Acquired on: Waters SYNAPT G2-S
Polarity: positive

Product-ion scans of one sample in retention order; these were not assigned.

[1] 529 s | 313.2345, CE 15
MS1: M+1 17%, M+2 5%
peaks = [(200.861, 999), (269.165, 702), (295.191, 621), (121.031, 459), (150.127, 405), (213.111, 405), (186.911, 378)]

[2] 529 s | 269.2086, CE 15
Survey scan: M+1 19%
peaks = [(140.019, 999), (184.109, 672), (182.092, 654), (147.106, 636), (196.113, 527), (133.102, 526), (228.125, 472), (243.170, 472), (226.217, 470), (173.110, 436), (226.155, 436), (148.088, 381), (269.205, 381), (189.131, 362)]

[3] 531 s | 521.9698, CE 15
peaks = [(521.968, 999), (398.147, 652), (452.090, 257), (442.255, 219), (321.977, 214), (394.110, 214), (316.073, 211), (420.075, 206), (310.345, 197), (459.097, 193), (251.115, 189), (429.299, 189), (305.303, 184), (420.720, 180)]

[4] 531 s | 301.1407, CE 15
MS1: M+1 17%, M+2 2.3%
peaks = [(301.139, 999), (197.872, 830), (296.876, 660), (174.986, 576), (157.861, 559), (212.134, 508), (142.076, 406), (190.078, 390), (269.223, 390), (290.081, 390), (221.884, 322), (270.205, 322), (216.137, 305), (125.887, 271)]

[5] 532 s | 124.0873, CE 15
peaks = [(103.179, 999)]

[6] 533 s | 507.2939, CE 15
peaks = [(184.893, 999), (407.193, 838), (200.988, 675), (383.321, 634), (218.055, 572), (403.089, 531), (133.014, 511), (227.204, 470), (397.274, 470), (151.026, 388), (449.237, 388), (349.189, 368), (449.292, 368), (260.846, 307)]

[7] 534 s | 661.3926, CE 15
peaks = [(661.392, 999), (571.942, 42), (511.473, 41), (586.378, 39), (485.266, 37), (631.459, 37), (603.394, 36), (409.335, 35), (530.429, 34), (454.754, 33), (422.884, 32), (266.797, 31), (433.669, 31), (473.355, 31)]

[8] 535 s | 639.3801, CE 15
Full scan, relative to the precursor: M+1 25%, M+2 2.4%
peaks = [(639.379, 999), (464.955, 38), (385.170, 30), (544.753, 30), (437.895, 30), (505.663, 30), (186.920, 27), (573.396, 26), (632.388, 25), (347.160, 24), (435.301, 24), (464.110, 24), (550.021, 24), (559.358, 23)]

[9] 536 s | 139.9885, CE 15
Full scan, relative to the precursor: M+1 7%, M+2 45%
peaks = [(118.969, 999)]

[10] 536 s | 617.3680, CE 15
peaks = [(617.369, 999), (555.534, 105), (254.854, 95), (582.560, 86), (107.084, 81), (344.871, 70), (310.200, 65), (423.814, 65), (463.260, 65), (443.803, 63), (252.858, 60), (302.889, 58), (579.303, 56), (281.040, 53)]

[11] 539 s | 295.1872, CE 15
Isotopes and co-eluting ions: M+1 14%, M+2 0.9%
peaks = [(289.908, 999), (179.210, 553), (224.285, 464), (255.745, 437), (140.176, 339), (293.009, 339), (124.874, 330), (242.029, 330), (226.047, 312), (174.860, 302), (196.125, 268), (280.009, 268), (224.190, 259), (233.056, 259)]

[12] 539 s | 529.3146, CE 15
peaks = [(529.312, 999), (417.145, 384), (200.863, 368), (410.713, 360), (516.411, 251), (218.903, 227), (251.193, 227), (402.795, 212), (262.883, 204), (352.794, 204), (483.852, 196), (507.444, 196), (332.899, 180), (357.274, 180)]

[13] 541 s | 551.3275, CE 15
peaks = [(551.327, 999), (517.979, 514), (227.193, 502), (535.998, 469), (115.057, 447), (400.326, 424), (353.288, 368), (270.099, 268), (479.261, 257), (117.092, 223), (267.286, 223), (361.991, 223), (280.963, 222), (125.924, 212)]

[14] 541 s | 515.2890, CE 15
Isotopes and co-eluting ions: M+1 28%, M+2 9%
peaks = [(186.918, 999), (279.964, 999), (332.224, 810), (333.157, 810), (362.328, 810), (497.440, 729), (168.897, 702), (429.765, 702), (109.101, 567), (184.889, 567), (421.238, 567), (482.434, 567), (483.221, 540), (365.759, 513)]

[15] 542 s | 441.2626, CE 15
peaks = [(274.250, 999), (379.943, 74), (380.441, 67), (409.677, 67), (368.131, 66), (144.911, 64), (169.793, 63), (230.808, 57), (291.707, 56), (211.756, 54), (385.021, 53), (153.177, 50), (316.209, 50), (411.825, 50)]

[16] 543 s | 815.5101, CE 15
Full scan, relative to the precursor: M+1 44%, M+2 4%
peaks = [(815.509, 999), (729.413, 34), (337.724, 16), (676.016, 16), (436.218, 15), (740.265, 15), (706.571, 15), (412.372, 14), (243.773, 13), (678.641, 13), (289.190, 13), (624.783, 13), (784.402, 13), (140.915, 13)]

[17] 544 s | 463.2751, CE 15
peaks = [(436.749, 999), (184.132, 922), (215.097, 794), (452.784, 743), (304.848, 666), (419.226, 666), (385.291, 640), (211.870, 615), (295.849, 615), (452.522, 564), (271.206, 538), (192.005, 487), (369.955, 487), (402.256, 487)]

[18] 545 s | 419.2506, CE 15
peaks = [(373.225, 999), (349.137, 836), (393.001, 766), (379.088, 697), (237.006, 557), (402.486, 557), (261.232, 511), (171.026, 465), (319.138, 465), (326.817, 464), (181.021, 441), (246.096, 441), (293.185, 441), (158.959, 372)]

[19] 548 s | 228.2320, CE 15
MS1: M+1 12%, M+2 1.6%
peaks = [(170.095, 999), (146.100, 935), (171.117, 935), (198.091, 902), (132.080, 806), (147.091, 774), (189.112, 741), (118.967, 730), (130.075, 644), (148.085, 557), (188.118, 516), (199.095, 516), (126.047, 483), (136.107, 477)]

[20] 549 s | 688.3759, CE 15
peaks = [(508.733, 999), (268.853, 880), (284.266, 856), (378.793, 832), (352.289, 808), (539.858, 785), (216.833, 690), (312.130, 642), (411.171, 642), (667.389, 595), (445.409, 571), (582.638, 547), (358.743, 523), (238.877, 500)]

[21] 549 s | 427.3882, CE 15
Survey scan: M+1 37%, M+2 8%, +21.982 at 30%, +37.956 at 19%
peaks = [(311.293, 999), (367.131, 406), (169.107, 374), (324.320, 317), (213.004, 260), (265.230, 187), (309.281, 187), (182.892, 162), (205.023, 162), (304.852, 162), (312.296, 162), (312.199, 162), (359.098, 146), (196.978, 130)]

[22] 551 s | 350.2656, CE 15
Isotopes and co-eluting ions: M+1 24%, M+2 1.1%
peaks = [(304.261, 999), (152.165, 887), (240.922, 699), (214.860, 587), (195.939, 575), (268.743, 575), (202.801, 487), (311.126, 480), (332.402, 475), (257.992, 462), (241.254, 437), (328.080, 437), (263.975, 425), (239.725, 412)]

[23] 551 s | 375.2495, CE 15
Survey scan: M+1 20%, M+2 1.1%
peaks = [(375.250, 999), (213.125, 101), (256.800, 101), (292.203, 86), (167.155, 84), (295.186, 80), (288.902, 58), (231.045, 51), (294.130, 49), (208.133, 47), (227.023, 47), (272.199, 45), (361.184, 43), (364.148, 43)]

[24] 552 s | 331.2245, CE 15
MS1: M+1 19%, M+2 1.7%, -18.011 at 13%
peaks = [(240.269, 999), (154.902, 311), (202.070, 246), (257.098, 237), (247.039, 229)]

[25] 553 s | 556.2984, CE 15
peaks = [(481.258, 999), (438.298, 961), (556.302, 716), (187.186, 641), (158.966, 603), (291.329, 603), (514.050, 603), (254.898, 584), (305.120, 547), (362.761, 547), (541.372, 528), (375.070, 490), (182.892, 452), (326.838, 452)]

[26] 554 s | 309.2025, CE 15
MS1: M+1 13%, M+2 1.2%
peaks = [(286.174, 999), (178.053, 979), (286.789, 862), (203.072, 764), (149.098, 744), (165.861, 744), (198.061, 725), (280.007, 705), (253.116, 685), (286.972, 685), (214.165, 666), (265.331, 646), (277.167, 646), (226.820, 627)]

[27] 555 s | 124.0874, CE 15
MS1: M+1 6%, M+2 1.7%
peaks = [(124.077, 999), (124.085, 970)]

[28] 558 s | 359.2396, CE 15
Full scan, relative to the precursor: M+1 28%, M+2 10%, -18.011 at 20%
peaks = [(359.240, 999), (279.215, 77), (313.198, 67), (184.888, 63), (159.088, 53), (220.033, 51), (129.071, 38), (155.973, 38), (314.739, 38), (285.142, 36), (340.287, 32), (235.053, 30)]

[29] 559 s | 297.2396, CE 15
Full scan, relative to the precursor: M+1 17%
peaks = [(297.240, 999), (287.007, 806), (287.040, 725), (188.995, 677), (215.795, 677), (225.256, 660), (237.119, 660), (157.103, 612), (254.152, 596), (191.892, 580), (166.035, 564), (134.145, 548), (200.250, 516), (251.725, 516)]

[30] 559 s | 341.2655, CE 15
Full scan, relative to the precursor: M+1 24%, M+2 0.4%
peaks = [(341.265, 999), (195.119, 145), (145.035, 126), (116.107, 96), (278.942, 81), (123.091, 76), (294.171, 76), (185.886, 74), (186.131, 74), (227.105, 64), (145.103, 62), (219.237, 57), (324.051, 47), (143.058, 44)]

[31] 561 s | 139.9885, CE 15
peaks = [(138.046, 999)]

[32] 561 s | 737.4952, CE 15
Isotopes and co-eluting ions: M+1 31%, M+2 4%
peaks = [(737.499, 999), (487.236, 505), (464.674, 362), (427.209, 351), (457.211, 340), (699.185, 340), (464.262, 329), (694.586, 329), (535.735, 318), (360.823, 307), (557.751, 307), (485.304, 296), (519.711, 296), (652.553, 296)]

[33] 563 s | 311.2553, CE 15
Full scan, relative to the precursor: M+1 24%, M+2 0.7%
peaks = [(311.253, 999), (270.144, 675), (291.240, 585), (270.198, 405), (283.979, 405), (190.992, 394), (245.097, 337), (153.978, 315), (186.131, 315), (280.846, 281), (231.168, 270), (269.133, 270), (242.043, 247), (204.961, 236)]

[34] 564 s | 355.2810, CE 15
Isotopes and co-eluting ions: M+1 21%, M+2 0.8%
peaks = [(355.281, 999), (341.309, 132), (164.875, 105), (150.930, 99), (165.034, 72), (214.159, 69), (116.065, 66), (254.859, 66), (313.212, 63), (300.180, 60), (226.093, 57), (267.289, 57), (308.807, 54), (340.146, 54)]

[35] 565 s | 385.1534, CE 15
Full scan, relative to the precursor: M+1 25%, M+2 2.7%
peaks = [(312.995, 999)]

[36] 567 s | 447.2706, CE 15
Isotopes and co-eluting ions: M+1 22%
peaks = [(447.271, 999), (242.060, 66), (398.817, 58), (284.075, 47), (408.895, 41), (107.884, 38), (342.223, 30), (352.246, 29), (243.068, 28), (245.880, 28), (432.174, 27), (257.196, 27), (284.156, 27), (410.141, 27)]

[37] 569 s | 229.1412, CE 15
peaks = [(185.012, 999), (229.137, 819), (146.061, 597), (119.061, 569), (159.106, 541), (131.062, 513), (149.982, 472), (149.044, 458), (159.067, 430), (185.105, 416), (187.112, 416), (115.056, 361), (123.114, 333), (162.103, 333)]

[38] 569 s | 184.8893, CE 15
peaks = [(128.062, 999), (147.079, 600), (117.068, 575), (143.057, 572), (171.107, 515), (125.068, 484), (170.060, 484), (128.105, 454), (156.068, 424)]

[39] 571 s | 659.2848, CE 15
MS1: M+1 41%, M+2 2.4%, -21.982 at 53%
peaks = [(659.286, 999), (485.160, 84), (399.722, 74), (647.089, 59), (473.126, 56), (245.880, 54), (540.116, 54), (404.987, 53), (463.091, 49), (321.888, 47), (520.698, 47), (276.951, 46), (430.227, 46), (484.730, 45)]

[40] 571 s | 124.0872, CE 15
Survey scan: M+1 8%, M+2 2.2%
peaks = [(124.088, 999)]

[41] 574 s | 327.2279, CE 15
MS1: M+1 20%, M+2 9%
peaks = [(110.058, 999), (195.015, 997), (216.109, 993), (265.004, 933), (186.219, 911), (222.852, 867), (268.109, 802), (247.091, 781), (106.993, 759), (133.973, 759), (152.072, 759), (183.114, 759), (204.134, 759), (127.051, 716)]

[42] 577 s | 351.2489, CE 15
peaks = [(294.983, 999), (296.176, 562), (168.079, 520), (312.259, 500), (161.060, 479), (216.836, 437), (327.132, 437), (282.328, 416), (138.090, 395), (304.219, 375), (305.260, 375), (324.327, 375), (175.787, 333), (304.257, 291)]

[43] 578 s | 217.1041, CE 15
peaks = [(143.073, 999), (112.126, 977), (128.065, 955), (147.107, 777), (189.088, 600), (176.078, 575), (131.072, 533), (149.082, 510), (201.068, 488), (136.062, 466), (174.054, 444), (120.079, 422), (217.108, 422), (158.058, 377)]

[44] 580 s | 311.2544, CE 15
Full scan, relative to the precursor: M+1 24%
peaks = [(311.254, 999), (294.187, 401), (281.049, 373), (160.155, 246), (237.132, 204), (241.869, 204), (266.929, 183), (197.118, 183), (264.086, 176), (121.041, 169), (225.071, 169), (268.241, 162), (253.190, 148), (161.092, 141)]

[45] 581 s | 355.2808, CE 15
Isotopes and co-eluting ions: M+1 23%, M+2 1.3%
peaks = [(355.284, 999), (235.100, 57), (177.115, 50), (341.268, 48), (353.036, 48), (348.055, 46), (329.223, 44), (329.288, 41), (209.105, 35), (193.849, 31), (130.917, 28), (288.004, 28), (340.049, 28), (331.231, 26)]

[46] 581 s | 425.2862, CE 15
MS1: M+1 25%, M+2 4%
peaks = [(425.286, 999), (224.030, 158), (149.141, 147), (353.270, 147), (311.293, 142), (167.998, 116), (266.879, 116), (415.099, 116), (366.179, 110), (172.120, 100), (296.331, 100), (362.781, 95), (422.451, 84), (254.242, 79)]

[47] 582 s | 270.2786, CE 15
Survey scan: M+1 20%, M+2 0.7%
peaks = [(270.275, 999), (160.115, 473), (149.071, 383), (158.153, 308), (257.261, 308), (144.926, 300), (145.045, 285), (174.129, 278), (219.069, 278), (243.981, 270), (146.832, 263), (110.881, 248), (112.946, 248), (257.827, 248)]

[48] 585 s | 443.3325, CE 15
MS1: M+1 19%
peaks = [(443.335, 999), (201.061, 228), (104.993, 173), (355.211, 152), (242.849, 145), (280.041, 145), (345.100, 138), (318.182, 131), (424.373, 104), (311.079, 97), (376.082, 97)]

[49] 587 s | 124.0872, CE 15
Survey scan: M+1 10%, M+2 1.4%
peaks = [(124.084, 999), (104.070, 729), (110.892, 523), (107.148, 412), (109.924, 412), (103.128, 349), (114.046, 333), (106.979, 317), (111.104, 251), (110.139, 238), (116.102, 222)]

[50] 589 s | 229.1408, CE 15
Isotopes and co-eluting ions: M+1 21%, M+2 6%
peaks = [(150.074, 999), (229.139, 976), (144.081, 934), (174.122, 711), (111.921, 595), (142.049, 578), (161.106, 578), (147.092, 533), (178.024, 467), (203.067, 445), (185.118, 422), (150.102, 400), (160.102, 400), (161.097, 378)]

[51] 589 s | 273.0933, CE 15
peaks = [(180.082, 999), (202.160, 999), (230.163, 744), (230.144, 723), (242.192, 723), (254.205, 701), (145.088, 636), (151.090, 595), (177.095, 510), (260.123, 446), (188.070, 425), (228.099, 425), (230.127, 425), (105.070, 422)]

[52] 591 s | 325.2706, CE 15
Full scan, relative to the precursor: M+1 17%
peaks = [(325.267, 999), (325.273, 717), (227.271, 696), (212.144, 594), (277.166, 559), (197.114, 514), (300.104, 502), (102.895, 491), (301.363, 445), (112.111, 411), (152.107, 400), (167.834, 400), (200.118, 400), (291.049, 400)]

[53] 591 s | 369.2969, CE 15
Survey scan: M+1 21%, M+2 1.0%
peaks = [(369.296, 999), (149.097, 108), (327.182, 75), (282.129, 57), (283.283, 57), (342.654, 52), (260.028, 50), (133.846, 47), (342.327, 47), (183.093, 45), (198.796, 45), (209.940, 42), (364.248, 40), (147.989, 38)]

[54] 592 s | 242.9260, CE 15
peaks = [(144.082, 999), (203.123, 999), (227.943, 833), (202.096, 666), (119.086, 642), (163.083, 642), (187.103, 595), (160.096, 547), (165.108, 547), (226.082, 523), (116.053, 475), (121.082, 452), (225.107, 426), (214.118, 404)]

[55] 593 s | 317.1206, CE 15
peaks = [(317.123, 999), (150.091, 340), (287.146, 289), (216.101, 257), (301.174, 219), (175.061, 199), (184.891, 193), (250.131, 167), (133.089, 154), (248.981, 148), (241.078, 141), (257.017, 141), (277.061, 135), (310.303, 135)]

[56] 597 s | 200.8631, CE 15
peaks = [(183.089, 999), (144.080, 983), (185.093, 660), (173.107, 644), (189.145, 370), (187.091, 354), (136.098, 338), (170.098, 306), (184.129, 306), (186.126, 306), (174.101, 290), (122.070, 258), (133.063, 242), (159.094, 242)]

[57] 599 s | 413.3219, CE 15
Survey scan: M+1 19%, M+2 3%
peaks = [(413.323, 999), (327.865, 35), (282.839, 20), (386.162, 19), (300.734, 18), (131.100, 17), (331.767, 17), (109.889, 17), (183.784, 16), (214.977, 16), (340.788, 16), (271.786, 16), (300.376, 16), (114.857, 14)]

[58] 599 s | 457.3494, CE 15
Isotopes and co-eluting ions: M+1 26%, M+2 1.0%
peaks = [(457.348, 999), (299.254, 81), (427.521, 76), (159.102, 65), (232.813, 65), (165.843, 63), (408.809, 60), (232.917, 56), (315.319, 51), (332.995, 48), (369.758, 48), (197.020, 46), (253.092, 46), (371.226, 42)]

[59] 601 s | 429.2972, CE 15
peaks = [(311.293, 999), (312.302, 368), (331.144, 257), (268.091, 190), (216.063, 184), (311.220, 147), (227.171, 141), (302.160, 135), (232.809, 122), (319.209, 116), (226.951, 110), (372.233, 110), (184.898, 110), (119.926, 98)]

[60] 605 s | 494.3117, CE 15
peaks = [(458.807, 999), (479.330, 999), (467.346, 792), (217.958, 655), (494.318, 637), (301.207, 568), (176.874, 431), (232.816, 413), (477.172, 362), (479.270, 362), (455.316, 327), (106.948, 310), (159.113, 287), (177.161, 276)]
